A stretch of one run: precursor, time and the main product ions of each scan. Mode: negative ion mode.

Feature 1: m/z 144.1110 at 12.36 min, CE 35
m/z 59.0133/94.1|61.9880/100.0|65.9998/77.1|66.3971/68.1|81.6477/75.7|105.3353/81.5|121.6747/65.0

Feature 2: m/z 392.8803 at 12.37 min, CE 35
m/z 59.0135/100.0|66.0338/16.9|134.0294/16.4|138.9985/17.5|140.1364/20.6|141.0166/22.6|156.9901/29.8|173.1259/19.1|277.1810/19.3|313.6987/19.6

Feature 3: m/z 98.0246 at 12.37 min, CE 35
m/z 54.6004/98.0|55.4880/98.1|57.7006/87.2|71.7370/98.2|82.0012/87.5|90.7774/100.0

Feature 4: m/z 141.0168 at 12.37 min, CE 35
m/z 59.0135/100.0

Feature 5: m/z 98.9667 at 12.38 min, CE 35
m/z 53.5065/21.8|57.7057/23.3|59.0132/28.2|59.1433/22.9|60.9926/100.0|63.2125/23.0|64.5698/20.5|69.8036/23.6|78.5557/22.0|79.5237/22.7|93.5850/26.2

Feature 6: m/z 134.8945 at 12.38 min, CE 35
m/z 51.0569/22.0|59.0134/76.9|97.9700/28.7|99.9253/35.1|104.9411/21.9|134.8940/100.0

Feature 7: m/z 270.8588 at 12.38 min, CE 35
m/z 59.0134/95.2|128.0768/84.4|150.1738/95.7|163.0793/80.6|180.9882/83.8|259.1592/100.0

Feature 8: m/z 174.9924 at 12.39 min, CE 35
m/z 59.0135/100.0|66.0737/18.9|115.0767/16.6|132.9809/20.4

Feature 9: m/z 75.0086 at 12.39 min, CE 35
m/z 62.7619/38.2|69.8888/40.6|72.7283/38.9|73.0994/38.6|75.0084/100.0

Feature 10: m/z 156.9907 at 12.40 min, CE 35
m/z 59.0135/100.0

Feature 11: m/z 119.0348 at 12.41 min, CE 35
m/z 59.0135/100.0

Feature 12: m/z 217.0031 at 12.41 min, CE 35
m/z 59.0135/100.0|60.0550/5.2|116.9721/5.3|174.9919/17.4

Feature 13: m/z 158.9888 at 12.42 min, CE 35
m/z 59.0135/100.0|61.0177/3.7

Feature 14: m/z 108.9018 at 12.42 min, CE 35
m/z 51.1467/100.0|51.1744/81.8|53.7074/88.2|55.2062/98.0|55.8117/95.3|55.9547/90.5|56.4588/78.9|62.2476/75.7|62.4024/83.3|64.7696/86.5|72.3390/87.1|72.4489/94.1|76.2140/97.9|82.8232/82.7|98.4210/86.2

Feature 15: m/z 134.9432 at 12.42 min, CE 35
m/z 59.0133/100.0|74.0642/36.2|78.0859/33.7|92.0251/42.1|99.9251/42.8|112.0623/33.5|131.9742/39.8

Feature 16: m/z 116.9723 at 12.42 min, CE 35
m/z 59.0134/100.0|66.9890/23.9|99.9252/30.8

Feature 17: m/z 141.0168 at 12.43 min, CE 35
m/z 59.0135/100.0

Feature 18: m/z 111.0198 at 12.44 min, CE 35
m/z 50.0760/38.4|52.0294/46.8|98.0644/49.2|100.1193/43.0|108.0384/42.8|111.0195/100.0

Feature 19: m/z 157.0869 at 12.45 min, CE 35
m/z 59.0135/100.0

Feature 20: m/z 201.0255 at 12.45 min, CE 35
m/z 50.9220/13.7|59.0135/100.0|76.0665/19.6|83.9011/16.0|102.0008/16.3|201.0252/16.6

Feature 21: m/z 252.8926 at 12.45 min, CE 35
m/z 59.0134/92.7|65.0835/70.5|137.0427/100.0|175.8425/72.8|216.8830/78.2

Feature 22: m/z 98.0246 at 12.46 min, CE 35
m/z 55.4636/81.2|56.1533/100.0|57.4760/75.0|62.7592/79.9|64.3296/81.5|66.6089/85.9|67.8062/77.7|68.0735/85.8|74.4220/75.0|91.9360/83.4

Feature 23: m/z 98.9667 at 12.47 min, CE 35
m/z 59.0135/26.0|60.9926/100.0|77.0333/28.8

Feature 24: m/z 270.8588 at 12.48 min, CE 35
m/z 59.0134/100.0|71.8774/58.2|77.8815/56.2|92.8581/60.8|119.0018/64.1|141.8620/72.8|196.0624/69.9

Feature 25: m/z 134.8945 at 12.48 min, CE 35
m/z 59.0134/67.1|74.0685/26.9|92.0254/34.4|99.9256/32.3|100.0248/31.5|134.8939/100.0

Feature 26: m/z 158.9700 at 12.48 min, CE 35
m/z 59.0135/100.0|61.0176/6.1

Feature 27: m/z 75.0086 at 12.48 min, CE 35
m/z 51.7691/63.2|75.0083/100.0

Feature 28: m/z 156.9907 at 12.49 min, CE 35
m/z 59.0135/100.0

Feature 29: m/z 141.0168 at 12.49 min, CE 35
m/z 59.0135/100.0

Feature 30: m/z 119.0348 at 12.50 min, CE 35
m/z 59.0135/100.0

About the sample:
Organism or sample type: Vibrio cholerae
MS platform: Thermo Fusion Orbitrap
Material: bacterial cells
Method: hilic neg
Strain: N16961 background
Study: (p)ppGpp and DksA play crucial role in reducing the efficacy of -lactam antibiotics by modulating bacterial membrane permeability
